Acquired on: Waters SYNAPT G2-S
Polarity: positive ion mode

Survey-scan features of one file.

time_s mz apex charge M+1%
170 197.119 1.8e2 - -
170 143.953 1.6e2 - -
170 145.925 1.6e2 - -
171 136.056 3.2e2 - -
171 122.056 2.0e2 - -
171 92.962 1.4e2 - -
171 245.880 1.3e2 - -
171 248.852 1.1e2 - -
171 110.004 1.1e2 - -
171 186.890 9.7e1 - -
171 307.846 8.9e1 - -
172 194.109 3.6e2 - -
172 71.926 1.5e2 - -
172 429.222 1.5e2 - -
172 191.133 6.3e1 - -
173 102.009 3.9e2 - -
173 137.957 3.3e2 - -
173 218.856 1.9e2 - -
173 177.950 1.6e2 - -
173 119.082 7.1e1 - -
174 262.847 2.7e2 - -
174 193.898 2.1e2 - -
174 154.960 1.6e2 - -
174 624.614 1.6e2 - -
174 97.957 1.4e2 - -
174 161.089 1.2e2 - -
174 272.870 9.8e1 - -
174 142.951 8.8e1 - -
174 197.895 2.6e2 - -
174 173.071 2.4e2 - -
174 114.942 1.8e2 - -
174 181.978 1.7e2 - -
174 232.934 1.6e2 - -
174 298.818 1.2e2 - -
174 202.887 1.2e2 - -
174 111.980 1.0e2 - -
174 103.951 8.0e1 - -
176 156.034 2.2e2 - -
176 125.981 1.7e2 - -
176 114.966 1.6e2 - -
